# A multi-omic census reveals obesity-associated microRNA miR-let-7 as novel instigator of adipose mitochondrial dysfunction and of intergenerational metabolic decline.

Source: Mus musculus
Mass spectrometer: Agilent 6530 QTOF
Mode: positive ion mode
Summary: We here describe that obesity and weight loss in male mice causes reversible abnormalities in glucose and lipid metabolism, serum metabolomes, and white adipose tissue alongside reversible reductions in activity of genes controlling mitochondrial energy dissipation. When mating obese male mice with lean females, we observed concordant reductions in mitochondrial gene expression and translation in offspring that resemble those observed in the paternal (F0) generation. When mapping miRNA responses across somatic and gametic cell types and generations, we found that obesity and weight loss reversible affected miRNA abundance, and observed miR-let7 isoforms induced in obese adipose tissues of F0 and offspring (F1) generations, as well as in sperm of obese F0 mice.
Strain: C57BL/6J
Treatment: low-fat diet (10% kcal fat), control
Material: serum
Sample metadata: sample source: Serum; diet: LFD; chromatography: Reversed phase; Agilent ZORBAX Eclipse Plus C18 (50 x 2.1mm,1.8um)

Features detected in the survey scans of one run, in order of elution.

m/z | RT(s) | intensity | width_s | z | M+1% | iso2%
59.051 | 268 | 1.7e3 | 4 | - | - | -
435.184 | 268 | 1.5e3 | 2 | - | - | -
178.122 | 268 | 1.0e3 | 13 | - | - | -
498.144 | 268 | 7.7e2 | 2 | - | - | -
1040.129 | 268 | 7.6e2 | 2 | - | - | -
116.070 | 268 | 1.1e3 | 3 | - | - | -
519.111 | 268 | 1.0e3 | 3 | - | - | -
405.173 | 269 | 3.3e3 | 2 | - | - | -
100.156 | 269 | 8.7e2 | 5 | - | - | -
199.097 | 269 | 7.7e2 | 4 | - | - | -
883.616 | 269 | 4.0e3 | 3 | - | - | -
757.382 | 269 | 3.7e3 | 3 | - | - | -
883.119 | 269 | 2.5e3 | 3 | 3 | 211 | -
757.672 | 269 | 2.3e3 | 2 | - | - | -
883.945 | 269 | 2.2e3 | 3 | - | - | -
882.955 | 269 | 1.3e3 | 3 | - | - | -
204.123 | 269 | 1.2e3 | 5 | - | - | -
171.098 | 269 | 1.1e3 | 5 | - | - | -
110.011 | 269 | 1.0e3 | 6 | - | - | -
172.956 | 269 | 9.1e2 | 16 | - | - | -
756.968 | 269 | 8.0e2 | 1 | - | - | -
410.719 | 269 | 3.7e3 | 2 | - | - | -
757.530 | 269 | 3.2e3 | 3 | - | - | -
413.197 | 269 | 3.0e3 | 2 | 2 | 36 | -
511.217 | 269 | 1.7e3 | 2 | - | - | -
517.222 | 269 | 1.5e3 | 2 | - | - | -
757.109 | 269 | 1.5e3 | 3 | - | - | -
333.153 | 269 | 1.3e3 | 4 | - | - | -
424.189 | 269 | 1.2e3 | 2 | 2 | 43 | -
473.254 | 269 | 1.1e3 | 2 | - | - | -
223.151 | 269 | 1.0e3 | 3 | - | - | -
136.054 | 269 | 1.0e3 | 3 | - | - | -
105.034 | 270 | 3.1e3 | 2 | - | - | -
757.245 | 270 | 2.4e3 | 3 | - | - | -
115.077 | 270 | 1.8e3 | 4 | - | - | -
402.214 | 270 | 1.1e3 | 3 | - | - | -
882.938 | 270 | 1.0e3 | 3 | - | - | -
245.134 | 270 | 8.7e2 | 2 | - | - | -
279.170 | 270 | 3.3e3 | 2 | - | - | -
125.986 | 270 | 3.0e3 | 31 | - | - | -
140.068 | 270 | 2.7e3 | 11 | - | - | -
258.170 | 270 | 1.4e3 | 2 | - | - | -
167.013 | 270 | 1.4e3 | 6 | - | - | -
1044.426 | 270 | 1.2e3 | 2 | 1 | 57 | -
179.991 | 270 | 1.4e3 | 10 | - | - | -
97.969 | 270 | 1.3e3 | 22 | - | - | -
599.336 | 270 | 9.6e2 | 2 | - | - | -
77.039 | 270 | 7.7e2 | 2 | - | - | -
460.273 | 271 | 3.1e3 | 2 | 1 | 33 | -
316.212 | 271 | 2.6e3 | 2 | - | - | -
114.067 | 271 | 3.1e3 | 26 | - | - | -
101.078 | 271 | 1.8e3 | 31 | - | - | -
350.207 | 271 | 1.6e3 | 2 | - | - | -
116.976 | 271 | 1.1e3 | 27 | - | - | -
358.242 | 271 | 2.9e3 | 2 | - | - | -
130.008 | 271 | 2.3e3 | 21 | - | - | -
254.135 | 271 | 2.0e3 | 3 | - | - | -
240.159 | 271 | 9.8e2 | 2 | - | - | -
298.164 | 272 | 3.7e3 | 2 | - | - | -
435.210 | 272 | 1.8e3 | 2 | - | - | -
432.729 | 272 | 2.9e3 | 2 | - | - | -
924.013 | 272 | 1.8e3 | 30 | - | - | -
474.252 | 272 | 1.7e3 | 2 | - | - | -
158.962 | 272 | 1.5e3 | 13 | - | - | -
479.211 | 272 | 7.5e2 | 3 | - | - | -
509.222 | 272 | 6.8e2 | 2 | - | - | -
263.081 | 272 | 1.0e3 | 3 | - | - | -
98.983 | 272 | 7.5e2 | 12 | - | - | -
794.396 | 272 | 7.3e2 | 3 | - | - | -
694.139 | 272 | 6.9e2 | 3 | - | - | -
539.268 | 273 | 3.6e3 | 2 | - | - | -
444.244 | 273 | 3.5e3 | 2 | - | - | -
449.198 | 273 | 1.7e3 | 2 | - | - | -
136.050 | 273 | 1.4e3 | 11 | - | - | -
232.095 | 273 | 1.4e3 | 2 | - | - | -
926.803 | 273 | 1.0e3 | 4 | 3 | 95 | -
794.693 | 273 | 7.8e2 | 3 | - | - | -
584.276 | 273 | 3.7e3 | 2 | 1 | 48 | -
569.314 | 273 | 3.5e3 | 2 | 1 | 35 | -
982.734 | 273 | 1.6e3 | 3 | 2 | 112 | -
991.232 | 273 | 1.1e3 | 2 | - | - | -
926.640 | 273 | 1.1e3 | 2 | 2 | 90 | -
212.120 | 273 | 8.5e2 | 2 | - | - | -
977.994 | 273 | 2.7e3 | 3 | - | - | -
976.992 | 273 | 2.3e3 | 3 | - | - | -
982.501 | 273 | 9.8e2 | 3 | - | - | -
990.970 | 273 | 9.7e2 | 3 | - | - | -
309.135 | 273 | 8.9e2 | 7 | - | - | -
216.136 | 274 | 3.3e3 | 3 | - | - | -
781.379 | 274 | 1.3e3 | 2 | 1 | 42 | -
304.079 | 274 | 1.1e3 | 4 | - | - | -
167.015 | 274 | 8.3e2 | 3 | - | - | -
905.029 | 274 | 3.6e3 | 2 | 1 | 38 | -
134.027 | 274 | 2.2e3 | 2 | - | - | -
268.005 | 274 | 7.2e2 | 2 | - | - | -
246.024 | 274 | 6.7e2 | 2 | - | - | -
905.632 | 274 | 2.9e3 | 3 | - | - | -
905.829 | 274 | 2.2e3 | 2 | - | - | -
754.193 | 274 | 1.9e3 | 3 | - | - | -
454.745 | 274 | 1.3e3 | 2 | - | - | -
223.988 | 274 | 1.1e3 | 9 | - | - | -
647.020 | 274 | 8.7e2 | 2 | - | - | -
302.147 | 274 | 8.6e2 | 2 | - | - | -
646.727 | 274 | 6.8e2 | 3 | - | - | -
188.128 | 275 | 3.3e3 | 2 | - | - | -
145.047 | 275 | 9.7e2 | 5 | - | - | -
154.971 | 275 | 8.0e2 | 5 | - | - | -
144.980 | 275 | 1.8e3 | 3 | - | - | -
231.124 | 275 | 1.3e3 | 2 | - | - | -
346.186 | 275 | 2.7e3 | 2 | - | - | -
578.338 | 276 | 3.8e3 | 2 | 1 | 21 | -
583.293 | 276 | 2.2e3 | 2 | - | - | -
175.035 | 276 | 1.2e3 | 2 | - | - | -
758.366 | 276 | 1.1e3 | 2 | - | - | -
232.190 | 276 | 9.4e2 | 2 | - | - | -
139.964 | 276 | 6.7e2 | 4 | - | - | -
110.010 | 276 | 6.7e2 | 4 | - | - | -
613.340 | 276 | 2.0e3 | 2 | 1 | 38 | -
239.089 | 276 | 9.4e2 | 3 | - | - | -
813.386 | 276 | 8.3e2 | 2 | - | - | -
476.756 | 276 | 7.6e2 | 2 | - | - | -
116.071 | 276 | 2.9e3 | 4 | - | - | -
301.019 | 276 | 2.5e3 | 2 | 1 | 17 | -
183.102 | 276 | 1.0e3 | 5 | - | - | -
895.455 | 276 | 8.6e2 | 2 | - | - | -
165.091 | 277 | 2.5e3 | 3 | - | - | -
204.123 | 277 | 2.5e3 | 4 | - | - | -
316.987 | 277 | 2.5e3 | 3 | - | - | -
547.110 | 277 | 2.1e3 | 2 | - | - | -
286.053 | 277 | 1.9e3 | 3 | - | - | -
488.272 | 277 | 1.7e3 | 2 | - | - | -
179.510 | 277 | 1.6e3 | 1 | - | - | -
307.033 | 277 | 1.5e3 | 2 | - | - | -
579.046 | 277 | 1.4e3 | 2 | - | - | -
308.149 | 277 | 1.3e3 | 2 | - | - | -
77.039 | 277 | 1.3e3 | 2 | - | - | -
158.999 | 277 | 1.0e3 | 4 | - | - | -
358.010 | 277 | 1.0e3 | 2 | - | - | -
167.105 | 277 | 1.0e3 | 3 | - | - | -
493.230 | 277 | 1.0e3 | 2 | - | - | -
305.036 | 277 | 1.0e3 | 2 | - | - | -
563.078 | 277 | 8.6e2 | 2 | - | - | -
342.042 | 277 | 7.3e2 | 2 | - | - | -
813.639 | 277 | 7.1e2 | 2 | - | - | -
207.058 | 277 | 6.9e2 | 2 | - | - | -
225.112 | 277 | 3.4e3 | 2 | - | - | -
383.112 | 277 | 1.4e3 | 2 | - | - | -
664.331 | 277 | 1.4e3 | 2 | - | - | -
242.074 | 277 | 1.2e3 | 2 | - | - | -
733.895 | 277 | 8.5e2 | 2 | 2 | 98 | -
302.178 | 277 | 8.0e2 | 2 | - | - | -
326.159 | 277 | 2.8e3 | 2 | - | - | -
548.319 | 277 | 8.3e2 | 2 | - | - | -
174.113 | 278 | 2.1e3 | 2 | - | - | -
194.133 | 278 | 8.6e2 | 2 | - | - | -
128.106 | 278 | 8.0e2 | 2 | - | - | -
269.173 | 278 | 1.8e3 | 2 | - | - | -
622.365 | 278 | 2.0e3 | 2 | 1 | 30 | -
657.366 | 278 | 1.2e3 | 2 | - | - | -
172.959 | 278 | 7.3e2 | 6 | - | - | -
652.410 | 279 | 3.9e3 | 2 | 1 | 37 | -
316.212 | 279 | 3.7e3 | 2 | 1 | 20 | -
336.165 | 279 | 2.2e3 | 2 | - | - | -
341.127 | 279 | 2.1e3 | 1 | - | - | -
143.106 | 279 | 2.0e3 | 2 | - | - | -
627.320 | 279 | 9.8e2 | 2 | - | - | -
123.116 | 279 | 8.0e2 | 4 | - | - | -
224.128 | 279 | 7.1e2 | 9 | - | - | -
941.458 | 279 | 3.9e3 | 2 | 2 | 106 | -
475.325 | 279 | 1.4e3 | 2 | - | - | -
627.973 | 279 | 1.4e3 | 3 | 3 | 158 | -
295.120 | 279 | 1.2e3 | 2 | - | - | -
453.342 | 279 | 1.1e3 | 2 | - | - | -
952.446 | 279 | 8.9e2 | 2 | 2 | 107 | -
449.181 | 279 | 1.4e3 | 2 | - | - | -
137.132 | 280 | 4.2e3 | 4 | - | - | -
282.168 | 280 | 1.8e3 | 2 | - | - | -
532.295 | 280 | 1.3e3 | 2 | - | - | -
130.159 | 280 | 1.2e3 | 14 | - | - | -
632.344 | 280 | 8.7e2 | 2 | - | - | -
361.174 | 280 | 7.6e2 | 4 | - | - | -
81.071 | 280 | 2.0e3 | 3 | - | - | -
326.165 | 280 | 1.8e3 | 2 | - | - | -
110.013 | 280 | 7.8e2 | 3 | - | - | -
229.041 | 281 | 3.6e3 | 8 | - | - | -
76.040 | 281 | 3.3e3 | 2 | - | - | -
1045.539 | 281 | 1.4e3 | 2 | - | - | -
359.712 | 281 | 1.3e3 | 1 | - | - | -
696.438 | 281 | 1.8e3 | 2 | - | - | -
666.388 | 281 | 1.4e3 | 2 | - | - | -
167.012 | 281 | 1.2e3 | 6 | - | - | -
284.152 | 281 | 1.0e3 | 3 | - | - | -
190.033 | 281 | 8.3e2 | 5 | - | - | -
154.969 | 281 | 8.1e2 | 8 | - | - | -
357.738 | 281 | 7.4e2 | 1 | - | - | -
238.042 | 281 | 7.2e2 | 2 | - | - | -
106.087 | 281 | 1.5e3 | 10 | - | - | -
922.334 | 281 | 1.0e3 | 4 | - | - | -
195.996 | 281 | 9.7e2 | 4 | - | - | -
179.993 | 281 | 7.9e2 | 7 | - | - | -
